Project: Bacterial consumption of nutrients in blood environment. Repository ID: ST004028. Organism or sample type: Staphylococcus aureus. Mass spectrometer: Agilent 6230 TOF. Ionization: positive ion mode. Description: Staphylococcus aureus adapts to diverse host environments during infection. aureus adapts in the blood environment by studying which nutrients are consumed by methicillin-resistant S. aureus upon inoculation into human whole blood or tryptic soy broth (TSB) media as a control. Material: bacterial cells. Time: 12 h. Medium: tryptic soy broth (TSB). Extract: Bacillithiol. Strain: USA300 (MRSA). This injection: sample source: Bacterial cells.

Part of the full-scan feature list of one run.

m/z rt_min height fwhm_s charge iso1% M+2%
516.250 4.55 7.8e4 68 1 45 -
256.174 4.57 1.1e5 123 - - -
82.034 4.57 7.0e4 107 - - -
180.103 4.62 5.8e5 111 - - -
146.071 4.64 4.1e5 112 - - -
115.122 4.64 9.5e4 207 - - -
440.417 4.65 7.8e5 12 1 30 5
393.253 4.67 6.6e4 9 1 28 -
122.058 4.75 4.6e6 111 - - -
105.042 4.75 3.4e6 110 1 5 -
64.016 4.75 1.9e6 111 - - -
81.031 4.75 1.8e6 112 - - -
139.075 4.75 1.5e6 112 1 7 -
163.087 4.75 8.5e5 112 - - -
132.138 4.79 6.1e4 203 - - -
328.292 4.80 9.8e4 32 1 22 -
197.119 4.85 1.2e5 111 - - -
102.127 4.89 2.2e5 117 1 8 -
415.050 4.89 6.4e4 81 1 20 65
342.271 4.90 7.5e4 13 1 23 -
65.019 4.94 5.3e4 105 - - -
74.097 5.02 1.3e6 194 - - -
329.208 5.02 2.4e5 9 1 26 5
322.198 5.04 1.8e5 12 1 23 4
90.976 5.04 5.9e4 62 - - -
186.225 5.09 1.3e5 11 1 14 -
75.098 5.09 6.8e4 201 - - -
268.110 5.10 2.5e5 9 1 15 3
274.280 5.14 1.3e5 11 1 19 -
174.042 5.15 1.9e5 8 1 7 -
152.063 5.15 1.2e5 9 1 8 -
215.070 5.15 7.9e4 8 1 11 -
262.186 5.17 5.5e4 11 - - -
232.086 5.17 5.2e4 9 1 13 -
548.361 5.22 6.8e4 8 2 61 -
205.099 5.24 1.9e5 7 1 13 -
452.232 5.29 9.5e4 8 - - -
353.229 5.30 4.7e5 10 1 24 4
367.246 5.32 2.0e6 10 1 27 4
166.089 5.32 1.9e6 6 1 11 -
207.118 5.32 6.0e5 8 1 13 2
224.133 5.32 3.1e5 6 1 15 -
120.082 5.32 8.8e4 4 - - -
309.056 5.32 5.6e4 9 - - -
430.251 5.34 3.0e6 6 1 24 4
474.277 5.34 8.9e4 7 1 28 -
265.092 5.35 1.1e6 6 1 11 6
287.074 5.35 2.0e5 7 1 12 6
551.151 5.35 9.5e4 6 1 22 14
573.133 5.35 7.5e4 6 1 25 14
529.170 5.35 7.3e4 5 - - -
130.160 5.39 2.6e6 7 1 10 -
171.189 5.39 1.3e5 7 1 11 -
374.225 5.39 1.2e5 6 1 23 -
256.183 5.39 9.5e4 7 1 19 -
312.237 5.39 8.0e4 9 1 20 -
261.131 5.39 6.6e4 5 1 18 -
188.205 5.39 6.3e4 8 1 14 -
182.085 5.40 4.6e5 6 - - -
228.238 5.40 3.9e5 5 1 15 -
240.129 5.40 7.2e4 6 - - -
358.265 5.40 7.0e4 6 1 26 -
223.113 5.42 2.2e5 7 1 14 -
187.148 5.42 5.3e4 7 - - -
314.180 5.44 2.3e5 13 1 15 -
250.233 5.44 6.2e4 6 1 19 -
132.103 5.45 9.1e6 8 1 8 -
173.132 5.45 5.4e6 7 1 10 1
190.148 5.45 2.0e6 8 1 11 -
86.096 5.45 8.2e5 8 1 6 -
252.115 5.45 2.2e5 5 1 12 -
192.160 5.45 8.3e4 9 1 12 -
178.147 5.45 6.0e4 8 - - -
272.192 5.47 3.6e5 7 1 16 -
144.984 5.47 1.2e5 5 - - -
333.035 5.47 8.9e4 8 1 10 -
226.088 5.47 6.6e4 5 - - -
178.012 5.47 6.3e4 10 - - -
355.017 5.47 6.1e4 8 1 9 -
510.036 5.47 5.7e4 8 1 14 -
156.029 5.47 5.2e4 5 - - -
222.117 5.49 1.6e5 7 - - -
146.982 5.49 5.1e4 5 - - -
134.046 5.50 1.5e6 8 1 5 1
150.061 5.50 9.5e5 7 1 7 5
175.075 5.50 4.1e5 8 1 8 -
192.091 5.50 3.1e5 8 1 13 -
208.105 5.50 7.5e4 7 1 15 -
415.049 5.50 6.7e4 12 - - -
88.039 5.50 6.1e4 8 - - -
74.024 5.50 5.6e4 8 - - -
243.140 5.52 5.6e4 8 - - -
146.117 5.55 1.0e5 8 - - -
179.118 5.57 1.1e5 6 - - -
358.264 5.57 7.4e4 6 1 23 -
229.126 5.57 5.6e4 7 - - -
191.089 5.59 5.0e5 8 - - -
330.234 5.59 1.7e5 6 - - -
238.113 5.59 1.1e5 6 - - -
460.261 5.62 2.2e5 7 1 26 6
282.126 5.62 1.9e5 5 1 16 -
306.118 5.62 1.3e5 5 - - -
148.062 5.64 6.7e6 10 1 6 1
188.132 5.64 6.7e5 11 - - -
206.107 5.64 3.6e5 10 1 11 -
317.102 5.64 2.6e5 8 1 12 -
130.050 5.64 2.0e5 10 1 7 -
84.044 5.64 1.5e5 10 1 6 -
138.091 5.64 1.5e5 7 - - -
295.120 5.64 1.5e5 5 - - -
102.055 5.64 1.4e5 10 1 6 -
170.045 5.64 1.1e5 9 - - -
386.166 5.64 7.5e4 8 1 17 -
552.082 5.64 6.5e4 13 1 19 -
383.048 5.64 6.3e4 15 1 14 -
192.028 5.65 6.1e4 15 - - -
159.115 5.67 1.5e6 16 - - -
258.114 5.67 9.8e4 9 1 19 -
361.066 5.67 9.6e4 14 1 12 -
229.160 5.70 7.0e4 9 1 17 -
189.093 5.72 8.1e5 13 1 8 1
102.100 5.72 1.0e5 6 1 7 -
353.128 5.72 6.2e4 32 1 21 -
300.164 5.77 1.5e5 10 1 14 -
118.086 5.79 4.4e6 10 - - -
176.132 5.79 8.0e5 10 1 10 5
72.081 5.79 5.5e5 10 1 6 -
119.093 5.79 2.8e5 8 1 10 -
140.078 5.82 6.9e4 14 - - -
160.111 5.84 3.5e6 10 1 8 -
197.119 5.84 6.8e4 13 1 16 -
180.102 5.85 3.5e5 18 - - -
383.154 5.85 2.2e5 178 - - -
175.076 5.85 9.6e4 16 - - -
246.093 5.85 5.6e4 11 - - -
316.219 5.89 1.3e6 10 1 19 3
171.153 5.89 5.8e5 8 1 11 -
178.076 5.89 4.6e5 10 - - -
179.089 5.89 6.7e4 6 - - -
156.141 5.90 9.8e5 7 1 11 -
197.167 5.90 8.2e4 8 1 12 -
338.216 5.90 6.0e4 8 - - -
58.066 5.92 8.3e5 7 - - -
167.082 5.92 1.6e5 5 - - -
254.131 5.92 1.1e5 6 - - -
360.245 5.92 9.8e4 10 1 24 6
145.099 5.94 3.3e6 11 - - -
248.228 5.94 6.8e5 7 1 16 -
146.098 5.94 3.8e5 11 - - -
353.128 5.95 5.8e4 9 1 21 19
286.148 5.97 3.9e5 9 1 12 -
118.061 5.97 2.3e5 5 - - -
113.071 5.97 1.9e5 12 - - -
147.112 5.97 1.2e5 6 - - -
153.066 5.97 1.1e5 9 - - -
176.137 5.97 7.8e4 8 - - -
104.071 5.99 1.1e7 11 1 6 1
162.115 5.99 2.1e6 11 - - -
131.085 5.99 7.0e5 8 1 6 -
136.063 5.99 5.3e5 7 1 7 -
60.056 5.99 4.1e5 7 1 2 -
174.116 5.99 2.6e5 7 - - -
190.135 5.99 1.5e5 5 1 10 -
164.128 5.99 7.8e4 12 - - -
177.093 5.99 5.7e4 6 - - -
161.095 6.00 5.2e5 8 - - -
90.055 6.00 2.8e5 27 - - -
148.103 6.00 1.1e5 10 1 11 -
202.126 6.00 1.1e5 6 - - -
260.179 6.00 9.7e4 5 - - -
194.110 6.00 9.2e4 5 - - -
175.113 6.00 7.8e4 7 - - -
219.139 6.00 5.9e4 8 - - -
208.182 6.00 5.4e4 6 - - -
130.098 6.02 2.6e6 9 - - -
70.065 6.02 1.2e5 8 1 6 -
112.086 6.02 9.8e4 8 - - -
143.119 6.02 6.8e4 7 - - -
241.146 6.02 6.4e4 7 - - -
365.150 6.02 5.6e4 7 - - -
178.138 6.04 2.3e6 6 1 12 -
185.134 6.04 9.6e4 6 - - -
387.130 6.04 7.7e4 7 1 15 -
205.061 6.05 6.4e4 9 - - -
150.129 6.07 5.1e5 7 1 12 -
273.050 6.07 5.5e4 6 - - -
175.060 6.07 5.4e4 6 - - -
74.096 6.09 3.8e6 5 1 5 -
162.082 6.09 5.2e5 3 - - -
115.123 6.09 2.5e5 5 - - -
118.097 6.09 2.1e5 7 - - -
132.139 6.09 1.6e5 5 - - -
116.082 6.09 1.0e5 7 - - -
135.093 6.09 9.8e4 6 - - -
101.073 6.09 9.2e4 7 - - -
160.101 6.09 8.3e4 7 - - -
69.045 6.09 6.5e4 7 - - -
128.108 6.10 1.6e5 4 - - -
74.060 6.14 2.8e6 7 1 4 -
270.000 6.14 1.3e5 15 1 6 -
